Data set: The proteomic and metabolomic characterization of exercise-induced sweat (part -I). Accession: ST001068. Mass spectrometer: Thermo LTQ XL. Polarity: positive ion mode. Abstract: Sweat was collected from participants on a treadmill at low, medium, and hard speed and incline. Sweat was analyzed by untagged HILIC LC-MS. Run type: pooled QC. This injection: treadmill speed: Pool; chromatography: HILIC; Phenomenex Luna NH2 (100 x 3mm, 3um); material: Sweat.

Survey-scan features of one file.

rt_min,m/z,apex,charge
0.04,186.874,1.9e5,-
0.07,116.070,1.4e5,-
0.10,186.876,1.6e5,-
0.10,74.060,1.4e5,-
0.15,186.879,1.4e5,-
0.17,124.087,1.6e5,-
0.22,186.871,1.9e5,-
0.27,74.060,1.5e5,-
0.32,186.875,1.7e5,-
0.41,186.882,1.4e5,-
0.45,217.104,1.5e5,-
0.51,186.875,1.6e5,-
0.55,372.240,2.1e5,-
0.56,284.188,2.3e5,-
0.56,322.295,3.8e5,-
0.56,416.267,2.2e5,-
0.57,393.285,1.2e6,1
0.57,366.320,3.6e5,-
0.57,460.295,2.1e5,-
0.58,338.253,1.3e6,-
0.58,382.279,9.2e5,1
0.58,321.227,7.7e5,-
0.58,500.377,4.0e5,-
0.58,163.132,1.7e5,-
0.58,426.305,7.1e5,1
0.58,470.332,6.8e5,1
0.59,442.336,6.9e5,1
0.59,514.358,6.8e5,-
0.59,207.159,4.2e5,-
0.59,343.210,1.6e5,-
0.59,384.295,1.3e6,1
0.59,389.249,4.2e5,-
0.59,367.268,3.3e5,-
0.59,224.185,2.1e5,-
0.60,309.227,2.7e6,1
0.60,326.253,2.1e6,1
0.60,331.209,9.3e5,-
0.60,238.120,4.9e5,-
0.60,273.167,2.1e6,1
0.60,268.212,9.6e5,1
0.60,289.141,1.7e5,-
0.61,251.185,6.2e6,1
0.61,296.243,2.1e5,-
0.61,116.070,1.7e5,-
0.62,215.125,2.7e5,-
0.62,358.242,3.2e5,-
0.62,314.217,2.5e5,-
0.62,427.266,1.8e5,-
0.63,446.295,2.0e5,-
0.63,402.270,1.8e5,-
0.65,300.201,6.5e6,1
0.65,256.175,6.0e6,1
0.65,388.253,5.9e6,1
0.65,344.227,5.5e6,1
0.65,432.280,4.5e6,1
0.65,476.305,3.6e6,1
0.65,520.332,2.3e6,1
0.65,283.175,2.0e6,1
0.65,423.274,9.5e5,-
0.65,445.287,7.0e5,2
0.65,467.300,6.4e5,-
0.65,284.331,5.6e5,-
0.65,489.314,4.5e5,-
0.65,349.183,3.8e5,-
0.65,437.234,3.8e5,-
0.66,239.149,6.1e6,1
0.66,261.131,3.0e6,1
0.66,212.149,2.5e6,1
0.66,305.156,1.1e6,-
0.66,327.201,5.3e5,-
0.66,277.105,4.8e5,-
0.66,195.122,6.7e6,1
0.66,217.104,1.8e6,-
0.66,230.248,7.6e5,-
0.66,284.207,1.0e6,-
0.66,130.159,1.0e6,-
0.66,272.258,5.2e5,-
0.67,267.193,7.9e5,-
0.67,328.232,2.4e5,-
0.68,206.138,9.2e5,-
0.68,240.181,7.2e5,-
0.68,107.966,1.6e5,-
0.70,186.878,1.6e5,-
0.73,273.166,1.8e5,-
0.77,495.239,1.6e5,-
0.78,121.039,1.8e6,-
0.78,261.130,1.7e5,-
0.79,139.050,1.9e7,1
0.79,451.214,2.1e5,-
0.79,122.043,1.4e5,-
0.80,161.032,2.9e5,-
0.80,407.188,2.1e5,-
0.82,74.060,1.4e5,-
0.84,261.132,1.7e5,-
0.86,319.136,5.4e5,-
0.88,74.060,1.5e5,-
0.88,65.019,3.5e5,-
0.88,427.161,1.6e5,-
0.89,64.015,1.4e7,-
0.89,409.152,2.2e5,-
0.89,83.021,1.4e5,-
0.89,121.072,3.4e5,-
0.89,427.157,1.7e5,-
0.90,230.247,2.7e5,-
0.90,61.039,6.8e6,-
0.90,105.042,2.5e6,-
0.90,79.989,1.4e6,-
0.90,78.066,4.9e5,-
0.91,102.066,2.5e5,-
0.93,267.193,6.0e5,-
0.98,74.060,1.4e5,-
1.02,102.127,2.1e5,-
1.02,263.110,4.2e5,-
1.07,235.119,8.3e5,-
1.09,343.295,6.2e5,-
1.10,163.123,3.9e5,-
1.10,141.054,1.4e5,-
1.11,139.050,3.4e7,1
1.13,178.143,1.3e6,-
1.14,227.125,4.2e5,-
1.14,136.048,2.1e5,-
1.15,114.066,2.0e6,-
1.17,90.055,2.2e5,-
1.17,217.104,1.7e5,-
1.17,116.070,1.9e5,-
1.18,118.086,3.4e5,-
1.18,255.219,1.4e5,-
1.19,132.138,2.3e5,-
1.22,74.096,2.2e6,1
1.29,104.107,1.2e7,1
1.33,186.881,1.4e5,-
1.33,134.117,2.4e6,-
1.37,285.047,2.3e5,-
1.38,150.112,8.7e6,1
1.38,301.284,1.8e5,-
1.39,283.050,1.5e5,-
1.40,287.043,1.6e5,-
1.41,186.873,1.6e5,-
1.41,179.040,5.0e5,-
1.41,134.117,1.8e6,1
1.41,177.043,5.4e5,-
1.42,164.128,1.7e6,1
1.42,72.080,1.4e5,-
1.43,90.091,2.7e6,-
1.44,181.037,1.8e5,-
1.51,104.107,3.1e5,-
1.51,195.122,1.8e5,-
1.51,287.233,2.9e5,-
1.53,217.104,1.6e5,-
1.57,87.091,1.4e5,-
1.57,150.112,8.7e5,-
1.63,90.091,1.8e6,-
1.63,217.104,1.9e5,-
1.64,186.869,1.5e5,-
1.65,116.070,1.7e5,-
1.69,104.107,1.4e5,-
1.71,164.128,1.6e5,-
1.75,74.060,1.5e5,-
1.78,217.105,1.6e5,-
1.81,87.091,1.5e5,-
1.89,83.060,1.4e5,-
1.93,87.092,1.4e5,-
2.02,195.122,1.8e5,-
2.02,74.060,1.5e5,-
2.03,217.104,1.9e5,-
2.08,231.170,3.3e5,-
2.10,116.070,1.7e5,-
2.10,74.060,1.4e5,-
2.10,88.075,2.8e5,-
2.18,116.070,1.4e5,-
2.21,106.086,8.7e5,-
2.21,217.104,2.0e5,-
2.21,124.087,1.5e5,-
2.24,126.022,2.2e5,-
2.25,87.091,1.6e5,-
2.25,217.104,1.4e5,-
2.26,143.048,1.4e5,-
2.33,217.104,1.7e5,-
2.41,74.096,1.6e6,-
2.41,217.105,2.0e5,-
2.41,76.075,1.6e5,-
2.42,116.070,1.6e5,-
2.43,61.039,1.5e5,-
2.47,87.092,1.6e5,-
2.47,124.087,1.5e5,-
2.51,139.050,1.9e5,-
2.52,195.123,1.5e5,-
2.54,186.867,1.5e5,-
2.56,182.160,2.0e5,-
2.56,186.872,1.7e5,-
2.57,217.104,1.5e5,-
2.60,116.090,2.2e5,-
2.60,139.050,1.4e5,-
2.62,115.086,3.6e6,-
2.62,217.104,1.7e5,-
2.65,70.065,1.6e5,-
2.65,186.877,1.7e5,-
2.70,186.881,1.5e5,-
2.75,195.122,1.4e5,-
2.78,409.151,1.4e5,-
